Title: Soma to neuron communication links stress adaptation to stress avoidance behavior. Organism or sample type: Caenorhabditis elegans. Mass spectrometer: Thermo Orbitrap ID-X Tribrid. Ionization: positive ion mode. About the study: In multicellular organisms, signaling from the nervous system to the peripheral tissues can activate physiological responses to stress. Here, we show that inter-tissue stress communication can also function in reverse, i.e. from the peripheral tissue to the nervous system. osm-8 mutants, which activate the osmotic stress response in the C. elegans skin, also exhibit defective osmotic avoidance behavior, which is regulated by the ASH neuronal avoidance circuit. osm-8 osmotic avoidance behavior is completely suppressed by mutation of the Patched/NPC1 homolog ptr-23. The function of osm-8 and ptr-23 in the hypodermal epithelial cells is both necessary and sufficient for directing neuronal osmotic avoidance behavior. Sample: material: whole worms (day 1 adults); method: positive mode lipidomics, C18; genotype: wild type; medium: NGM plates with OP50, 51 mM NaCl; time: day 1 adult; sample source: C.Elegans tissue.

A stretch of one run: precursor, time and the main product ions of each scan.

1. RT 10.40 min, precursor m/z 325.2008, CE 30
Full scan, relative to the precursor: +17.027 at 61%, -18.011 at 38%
| Mass | Relative |
| :--- | :--- |
| 54.0866 | 921 |
| 59.8107 | 819 |
| 64.7240 | 807 |
| 70.8280 | 783 |
| 104.2657 | 986 |
| 154.1491 | 999 |

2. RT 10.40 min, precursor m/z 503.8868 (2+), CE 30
| Mass | Relative |
| :--- | :--- |
| 108.1621 | 327 |
| 123.1170 | 637 |
| 164.0988 | 302 |
| 202.1073 | 525 |
| 340.3210 | 999 |
| 503.8862 | 554 |

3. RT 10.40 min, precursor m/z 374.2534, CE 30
| Mass | Relative |
| :--- | :--- |
| 56.4928 | 876 |
| 58.2074 | 873 |
| 98.1703 | 999 |
| 131.4498 | 910 |
| 138.3400 | 966 |
| 182.0390 | 899 |

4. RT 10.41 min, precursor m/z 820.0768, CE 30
| Mass | Relative |
| :--- | :--- |
| 86.0963 | 37 |
| 184.0733 | 999 |

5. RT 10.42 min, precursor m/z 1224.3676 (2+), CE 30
| Mass | Relative |
| :--- | :--- |
| 184.0728 | 999 |
| 185.0784 | 42 |
| 221.1776 | 40 |
| 228.5740 | 42 |
| 434.0695 | 43 |
| 504.3378 | 89 |
| 526.3311 | 120 |
| 527.3339 | 50 |
| 647.5016 | 165 |
| 648.5062 | 124 |
| 771.4946 | 84 |
| 772.4965 | 54 |
| 808.5925 | 108 |
| 809.5896 | 72 |
| 830.5656 | 176 |
| 831.5714 | 175 |
| 1224.3584 | 44 |
| 1618.1694 | 44 |

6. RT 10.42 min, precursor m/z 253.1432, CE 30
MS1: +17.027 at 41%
| Mass | Relative |
| :--- | :--- |
| 55.3757 | 852 |
| 64.4419 | 929 |
| 75.7698 | 910 |
| 81.7147 | 999 |
| 118.8102 | 843 |

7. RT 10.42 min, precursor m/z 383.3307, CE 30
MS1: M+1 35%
| Mass | Relative |
| :--- | :--- |
| 77.9332 | 272 |
| 174.9304 | 260 |
| 224.1756 | 285 |
| 355.2679 | 295 |
| 383.3294 | 999 |

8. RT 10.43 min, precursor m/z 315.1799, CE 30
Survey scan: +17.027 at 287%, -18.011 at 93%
| Mass | Relative |
| :--- | :--- |
| 50.1729 | 868 |
| 57.5513 | 979 |
| 89.5363 | 999 |

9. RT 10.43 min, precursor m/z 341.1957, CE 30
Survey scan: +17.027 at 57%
| Mass | Relative |
| :--- | :--- |
| 125.3986 | 899 |
| 125.5778 | 831 |
| 161.5849 | 999 |
| 171.5553 | 973 |
| 223.5242 | 973 |

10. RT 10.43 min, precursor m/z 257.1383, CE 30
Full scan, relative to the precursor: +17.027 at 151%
| Mass | Relative |
| :--- | :--- |
| 256.2625 | 999 |
| 257.1673 | 762 |

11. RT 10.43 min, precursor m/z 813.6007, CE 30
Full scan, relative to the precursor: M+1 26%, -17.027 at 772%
| Mass | Relative |
| :--- | :--- |
| 86.0969 | 63 |
| 106.8985 | 53 |
| 134.9167 | 50 |
| 184.0732 | 999 |
| 185.0771 | 393 |
| 186.0773 | 445 |
| 187.0808 | 123 |
| 459.0684 | 57 |

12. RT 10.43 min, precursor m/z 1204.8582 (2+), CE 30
| Mass | Relative |
| :--- | :--- |
| 184.0731 | 999 |
| 231.4184 | 190 |
| 415.3089 | 225 |
| 428.8614 | 206 |
| 1352.1554 | 259 |

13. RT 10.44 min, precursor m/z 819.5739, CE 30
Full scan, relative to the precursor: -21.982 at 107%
| Mass | Relative |
| :--- | :--- |
| 86.0963 | 46 |
| 146.9818 | 33 |
| 184.0731 | 999 |
| 647.4996 | 32 |

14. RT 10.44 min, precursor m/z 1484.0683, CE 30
| Mass | Relative |
| :--- | :--- |
| 184.0731 | 999 |
| 262.7740 | 23 |
| 407.3960 | 22 |
| 725.1901 | 21 |
| 808.5823 | 65 |
| 1227.7698 | 24 |

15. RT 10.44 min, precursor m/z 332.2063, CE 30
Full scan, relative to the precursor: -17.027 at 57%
| Mass | Relative |
| :--- | :--- |
| 109.0013 | 913 |
| 166.3246 | 999 |

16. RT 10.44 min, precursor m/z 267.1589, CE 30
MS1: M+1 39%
| Mass | Relative |
| :--- | :--- |
| 109.0687 | 936 |
| 121.1590 | 879 |
| 129.1624 | 988 |
| 250.8254 | 999 |

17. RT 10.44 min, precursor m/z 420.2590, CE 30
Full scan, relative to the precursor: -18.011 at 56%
| Mass | Relative |
| :--- | :--- |
| 76.0528 | 905 |
| 97.8371 | 999 |

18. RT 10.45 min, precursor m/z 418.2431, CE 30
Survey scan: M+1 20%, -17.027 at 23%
| Mass | Relative |
| :--- | :--- |
| 76.9117 | 951 |
| 154.8473 | 970 |
| 157.9137 | 999 |
| 403.9210 | 984 |

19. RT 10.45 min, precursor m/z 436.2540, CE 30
| Mass | Relative |
| :--- | :--- |
| 55.2971 | 736 |
| 62.3652 | 717 |
| 66.1767 | 721 |
| 96.7060 | 817 |
| 133.9254 | 893 |
| 134.7374 | 793 |
| 149.0234 | 845 |
| 381.5795 | 792 |
| 423.1434 | 999 |

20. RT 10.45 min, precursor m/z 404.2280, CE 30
| Mass | Relative |
| :--- | :--- |
| 56.1267 | 833 |
| 60.6489 | 744 |
| 62.6819 | 851 |
| 84.2900 | 780 |
| 88.1120 | 999 |
| 261.4171 | 855 |
| 272.5233 | 777 |
| 294.6884 | 745 |

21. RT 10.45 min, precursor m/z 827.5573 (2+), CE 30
| Mass | Relative |
| :--- | :--- |
| 152.5127 | 245 |
| 184.0733 | 999 |
| 226.4984 | 253 |
| 504.3462 | 624 |
| 526.3313 | 613 |

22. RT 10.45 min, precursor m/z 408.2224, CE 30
| Mass | Relative |
| :--- | :--- |
| 56.8149 | 999 |
| 58.3708 | 726 |
| 103.5219 | 868 |
| 104.4382 | 784 |
| 195.1226 | 825 |
| 206.3891 | 756 |
| 272.5023 | 827 |
| 334.1063 | 807 |

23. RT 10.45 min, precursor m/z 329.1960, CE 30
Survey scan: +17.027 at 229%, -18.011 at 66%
| Mass | Relative |
| :--- | :--- |
| 73.8907 | 827 |
| 241.9854 | 905 |
| 243.9485 | 938 |
| 304.8864 | 999 |

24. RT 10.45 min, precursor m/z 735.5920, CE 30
| Mass | Relative |
| :--- | :--- |
| 140.1174 | 36 |
| 184.0730 | 999 |
| 185.0770 | 268 |
| 186.0776 | 151 |

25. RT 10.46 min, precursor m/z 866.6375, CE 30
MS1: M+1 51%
| Mass | Relative |
| :--- | :--- |
| 184.0731 | 999 |
| 808.5800 | 54 |

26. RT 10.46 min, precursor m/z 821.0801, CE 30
| Mass | Relative |
| :--- | :--- |
| 86.0962 | 36 |
| 124.9996 | 20 |
| 184.0733 | 999 |
| 185.0764 | 38 |

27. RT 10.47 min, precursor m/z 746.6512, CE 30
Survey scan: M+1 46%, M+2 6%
| Mass | Relative |
| :--- | :--- |
| 113.0599 | 570 |
| 184.0729 | 999 |
| 258.1527 | 417 |
| 647.4346 | 395 |

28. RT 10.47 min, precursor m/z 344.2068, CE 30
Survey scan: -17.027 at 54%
| Mass | Relative |
| :--- | :--- |
| 61.6258 | 883 |
| 89.7313 | 999 |
| 233.9910 | 801 |
| 235.7866 | 895 |
| 272.1349 | 841 |

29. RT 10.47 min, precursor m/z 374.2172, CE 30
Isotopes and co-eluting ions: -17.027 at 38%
| Mass | Relative |
| :--- | :--- |
| 76.8974 | 929 |
| 88.1117 | 975 |
| 190.0571 | 999 |
| 271.8688 | 964 |

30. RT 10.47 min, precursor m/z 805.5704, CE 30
| Mass | Relative |
| :--- | :--- |
| 86.0965 | 98 |
| 146.9819 | 99 |
| 184.0728 | 999 |
| 317.1443 | 43 |
| 589.5201 | 87 |
| 622.4890 | 169 |
| 719.5256 | 51 |
| 746.4823 | 59 |

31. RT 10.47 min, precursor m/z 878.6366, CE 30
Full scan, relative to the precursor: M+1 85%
| Mass | Relative |
| :--- | :--- |
| 151.7677 | 93 |
| 162.1827 | 79 |
| 184.0729 | 999 |
| 395.5394 | 80 |
| 741.1707 | 110 |

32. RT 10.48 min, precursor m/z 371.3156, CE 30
| Mass | Relative |
| :--- | :--- |
| 66.4561 | 866 |
| 226.4535 | 954 |
| 284.8368 | 999 |
| 318.4767 | 813 |

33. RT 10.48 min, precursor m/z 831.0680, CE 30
| Mass | Relative |
| :--- | :--- |
| 95.0852 | 32 |
| 146.9816 | 999 |
| 184.0731 | 57 |
| 489.2377 | 51 |
| 625.5180 | 216 |
| 626.5217 | 95 |
| 647.5004 | 891 |
| 648.5037 | 392 |
| 771.4919 | 295 |
| 772.4957 | 147 |

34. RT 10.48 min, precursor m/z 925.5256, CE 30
| Mass | Relative |
| :--- | :--- |
| 126.1486 | 35 |
| 127.9763 | 37 |
| 184.0730 | 999 |
| 283.7344 | 38 |
| 293.6876 | 46 |
| 300.0133 | 86 |
| 301.0137 | 93 |
| 337.1253 | 36 |
| 504.3485 | 69 |
| 526.3311 | 94 |
| 808.5880 | 84 |
| 865.5109 | 39 |

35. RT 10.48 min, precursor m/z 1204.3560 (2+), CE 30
| Mass | Relative |
| :--- | :--- |
| 184.0732 | 999 |
| 213.1114 | 102 |
| 242.4509 | 102 |
| 548.2136 | 114 |
| 830.5555 | 125 |
| 902.3353 | 134 |

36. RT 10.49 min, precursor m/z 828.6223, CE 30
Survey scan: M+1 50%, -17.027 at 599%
| Mass | Relative |
| :--- | :--- |
| 124.9998 | 22 |
| 184.0730 | 999 |
| 270.0417 | 21 |
| 645.4815 | 28 |
| 770.5752 | 54 |

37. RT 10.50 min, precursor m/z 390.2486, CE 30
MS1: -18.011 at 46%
| Mass | Relative |
| :--- | :--- |
| 71.0852 | 176 |
| 75.3838 | 132 |
| 93.7179 | 147 |
| 98.4933 | 159 |
| 118.1922 | 156 |
| 126.5067 | 131 |
| 149.0228 | 999 |
| 272.7592 | 135 |

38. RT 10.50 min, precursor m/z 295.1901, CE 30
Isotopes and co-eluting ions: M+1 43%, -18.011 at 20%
| Mass | Relative |
| :--- | :--- |
| 76.8129 | 898 |
| 102.1532 | 988 |
| 155.4647 | 999 |
| 167.2083 | 866 |
| 248.1426 | 974 |
| 292.8815 | 848 |

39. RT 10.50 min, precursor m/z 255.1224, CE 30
| Mass | Relative |
| :--- | :--- |
| 65.3224 | 893 |
| 69.3907 | 938 |
| 76.2777 | 935 |
| 115.7877 | 972 |
| 118.1533 | 924 |
| 140.2280 | 999 |

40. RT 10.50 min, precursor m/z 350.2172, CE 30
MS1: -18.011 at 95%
| Mass | Relative |
| :--- | :--- |
| 104.0695 | 974 |
| 180.0833 | 899 |
| 212.9882 | 866 |
| 258.3760 | 999 |
| 336.5262 | 918 |

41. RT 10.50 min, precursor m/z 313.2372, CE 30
| Mass | Relative |
| :--- | :--- |
| 61.9913 | 917 |
| 98.0522 | 999 |
| 182.9112 | 876 |
| 208.1405 | 888 |

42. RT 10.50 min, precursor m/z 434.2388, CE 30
| Mass | Relative |
| :--- | :--- |
| 58.9094 | 913 |
| 73.8508 | 916 |
| 141.5669 | 999 |
| 157.8321 | 786 |
| 228.8618 | 966 |

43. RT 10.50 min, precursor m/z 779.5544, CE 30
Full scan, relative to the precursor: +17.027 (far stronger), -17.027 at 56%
| Mass | Relative |
| :--- | :--- |
| 171.1682 | 234 |
| 184.0731 | 999 |
| 461.0009 | 316 |
| 517.5769 | 249 |
| 563.5056 | 754 |
| 611.5118 | 417 |

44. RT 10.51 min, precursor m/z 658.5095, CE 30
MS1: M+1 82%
| Mass | Relative |
| :--- | :--- |
| 89.0598 | 999 |
| 95.8317 | 330 |
| 103.4848 | 343 |
| 133.0853 | 676 |
| 172.4607 | 298 |
| 361.3565 | 290 |

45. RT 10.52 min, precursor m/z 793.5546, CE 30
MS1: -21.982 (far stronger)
| Mass | Relative |
| :--- | :--- |
| 86.0963 | 69 |
| 124.9996 | 20 |
| 146.9816 | 174 |
| 184.0731 | 999 |
| 588.5053 | 41 |
| 609.4850 | 32 |
| 610.4886 | 110 |
| 734.4797 | 53 |
| 793.5562 | 37 |

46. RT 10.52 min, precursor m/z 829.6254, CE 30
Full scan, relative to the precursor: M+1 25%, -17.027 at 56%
| Mass | Relative |
| :--- | :--- |
| 146.9816 | 469 |
| 184.0730 | 999 |
| 185.0768 | 129 |
| 467.2456 | 28 |
| 489.2412 | 30 |
| 520.2441 | 26 |
| 625.5186 | 121 |
| 647.5016 | 591 |
| 647.6281 | 50 |
| 673.0069 | 27 |
| 732.8934 | 26 |
| 771.4810 | 187 |

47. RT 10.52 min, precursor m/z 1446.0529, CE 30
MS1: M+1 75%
| Mass | Relative |
| :--- | :--- |
| 184.0731 | 999 |
| 770.5759 | 92 |
| 773.8536 | 21 |

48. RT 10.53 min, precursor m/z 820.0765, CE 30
| Mass | Relative |
| :--- | :--- |
| 86.0962 | 32 |
| 184.0733 | 999 |

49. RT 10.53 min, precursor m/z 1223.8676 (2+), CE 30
| Mass | Relative |
| :--- | :--- |
| 168.9270 | 739 |
| 184.0743 | 999 |
| 2261.6436 | 712 |

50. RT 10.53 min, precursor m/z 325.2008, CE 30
| Mass | Relative |
| :--- | :--- |
| 66.6858 | 901 |
| 91.7075 | 981 |
| 121.1011 | 931 |
| 228.3010 | 999 |
| 242.9818 | 885 |
| 276.7449 | 848 |

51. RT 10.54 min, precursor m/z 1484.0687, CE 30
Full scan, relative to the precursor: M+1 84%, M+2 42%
| Mass | Relative |
| :--- | :--- |
| 184.0730 | 999 |
| 243.9958 | 43 |
| 257.0495 | 49 |
| 317.3676 | 40 |
| 486.0255 | 52 |
| 808.5797 | 49 |

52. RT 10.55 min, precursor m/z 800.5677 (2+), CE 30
| Mass | Relative |
| :--- | :--- |
| 184.0734 | 999 |
| 185.0769 | 182 |
| 186.0775 | 157 |
| 396.9149 | 104 |
| 467.2000 | 102 |
| 502.3311 | 119 |
| 560.2144 | 98 |
| 1512.7454 | 131 |

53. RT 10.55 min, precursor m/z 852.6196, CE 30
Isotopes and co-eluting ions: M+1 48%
| Mass | Relative |
| :--- | :--- |
| 164.8508 | 66 |
| 184.0731 | 999 |
| 380.7485 | 69 |
| 419.2144 | 69 |
| 502.3242 | 88 |

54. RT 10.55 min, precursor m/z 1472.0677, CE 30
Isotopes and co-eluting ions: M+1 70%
| Mass | Relative |
| :--- | :--- |
| 184.0728 | 999 |
| 436.1001 | 43 |

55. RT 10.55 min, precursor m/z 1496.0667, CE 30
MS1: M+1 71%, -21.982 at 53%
| Mass | Relative |
| :--- | :--- |
| 184.0732 | 999 |
| 282.0502 | 49 |
| 357.1135 | 47 |
| 505.7127 | 55 |
| 646.9669 | 52 |

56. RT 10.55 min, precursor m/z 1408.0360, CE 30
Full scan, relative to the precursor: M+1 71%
| Mass | Relative |
| :--- | :--- |
| 172.2131 | 63 |
| 184.0733 | 999 |
| 326.3920 | 69 |
| 340.0720 | 78 |
| 390.8350 | 66 |
| 732.5569 | 150 |

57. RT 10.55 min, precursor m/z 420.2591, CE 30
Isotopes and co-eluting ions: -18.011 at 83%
| Mass | Relative |
| :--- | :--- |
| 87.4756 | 852 |
| 125.3958 | 875 |
| 146.3570 | 992 |
| 197.2911 | 857 |
| 257.5342 | 999 |

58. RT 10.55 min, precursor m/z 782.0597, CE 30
| Mass | Relative |
| :--- | :--- |
| 86.0962 | 36 |
| 184.0731 | 999 |

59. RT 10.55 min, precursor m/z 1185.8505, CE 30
| Mass | Relative |
| :--- | :--- |
| 184.0731 | 999 |
| 502.3307 | 118 |
| 542.6033 | 113 |

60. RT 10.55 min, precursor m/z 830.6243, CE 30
| Mass | Relative |
| :--- | :--- |
| 129.0398 | 42 |
| 146.9814 | 978 |
| 184.0732 | 575 |
| 185.0769 | 102 |
| 625.5203 | 254 |
| 626.5225 | 50 |
| 647.5012 | 999 |
| 648.5059 | 118 |
| 771.4922 | 365 |
| 772.5051 | 83 |

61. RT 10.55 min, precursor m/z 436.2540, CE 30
| Mass | Relative |
| :--- | :--- |
| 62.6578 | 999 |
| 97.1706 | 821 |
| 114.2372 | 846 |
| 199.0353 | 916 |
| 363.5264 | 873 |

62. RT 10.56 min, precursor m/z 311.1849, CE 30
| Mass | Relative |
| :--- | :--- |
| 102.9138 | 999 |
| 196.1539 | 916 |
| 241.9664 | 977 |
| 307.8285 | 958 |

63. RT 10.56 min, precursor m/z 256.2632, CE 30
| Mass | Relative |
| :--- | :--- |
| 57.2328 | 211 |
| 85.6549 | 213 |
| 256.2642 | 999 |

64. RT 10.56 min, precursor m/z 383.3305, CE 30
| Mass | Relative |
| :--- | :--- |
| 50.1533 | 232 |
| 62.2239 | 273 |
| 85.6742 | 234 |
| 114.6282 | 245 |
| 123.3002 | 265 |
| 132.7127 | 254 |
| 203.2422 | 284 |
| 383.3288 | 999 |

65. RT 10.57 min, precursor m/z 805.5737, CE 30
| Mass | Relative |
| :--- | :--- |
| 86.0965 | 66 |
| 115.9109 | 67 |
| 146.9827 | 84 |
| 184.0730 | 999 |
| 291.9678 | 62 |
| 589.5196 | 268 |
| 622.4885 | 88 |

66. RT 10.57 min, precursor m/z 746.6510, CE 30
| Mass | Relative |
| :--- | :--- |
| 86.0965 | 92 |
| 89.0601 | 88 |
| 167.8226 | 86 |
| 184.0730 | 999 |
| 185.0768 | 146 |
| 186.0779 | 159 |
| 353.2160 | 100 |
| 673.9274 | 87 |

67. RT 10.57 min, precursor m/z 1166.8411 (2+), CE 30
| Mass | Relative |
| :--- | :--- |
| 184.0729 | 999 |
| 185.0755 | 57 |
| 306.1306 | 58 |
| 316.9146 | 58 |
| 502.3292 | 135 |
| 609.4823 | 106 |
| 610.4948 | 61 |
| 733.4753 | 141 |
| 770.5738 | 131 |
| 771.5703 | 71 |
| 781.2606 | 78 |
| 792.5516 | 227 |
| 793.5485 | 115 |

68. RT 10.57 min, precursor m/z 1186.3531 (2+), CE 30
| Mass | Relative |
| :--- | :--- |
| 163.5706 | 169 |
| 184.0554 | 188 |
| 184.0734 | 999 |
| 199.8433 | 185 |
| 502.3394 | 207 |
| 1700.1609 | 204 |

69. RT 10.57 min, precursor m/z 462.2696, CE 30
| Mass | Relative |
| :--- | :--- |
| 50.1923 | 881 |
| 57.8824 | 771 |
| 65.9545 | 785 |
| 75.7655 | 847 |
| 92.6887 | 911 |
| 125.7039 | 958 |
| 126.6334 | 982 |
| 133.6980 | 845 |
| 138.3423 | 939 |
| 146.7513 | 907 |
| 428.2918 | 999 |

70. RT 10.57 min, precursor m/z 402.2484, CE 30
| Mass | Relative |
| :--- | :--- |
| 51.9481 | 869 |
| 71.2507 | 797 |
| 80.6811 | 833 |
| 87.8530 | 850 |
| 126.8045 | 961 |
| 171.0687 | 999 |
| 299.2903 | 891 |

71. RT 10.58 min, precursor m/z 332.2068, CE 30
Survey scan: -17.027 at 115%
| Mass | Relative |
| :--- | :--- |
| 95.4627 | 684 |
| 105.1699 | 999 |
| 112.0260 | 823 |
| 138.2544 | 868 |
| 187.7072 | 882 |
| 205.1732 | 826 |
| 265.7335 | 773 |

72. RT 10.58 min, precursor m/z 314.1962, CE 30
| Mass | Relative |
| :--- | :--- |
| 60.0263 | 968 |
| 73.9264 | 911 |
| 109.0615 | 869 |
| 156.1102 | 914 |
| 272.1505 | 914 |
| 274.1176 | 999 |

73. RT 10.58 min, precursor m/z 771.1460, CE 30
| Mass | Relative |
| :--- | :--- |
| 86.0963 | 26 |
| 184.0732 | 999 |
| 185.0764 | 43 |

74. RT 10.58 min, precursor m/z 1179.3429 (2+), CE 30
| Mass | Relative |
| :--- | :--- |
| 184.0734 | 999 |
| 308.5619 | 170 |
| 792.5483 | 238 |
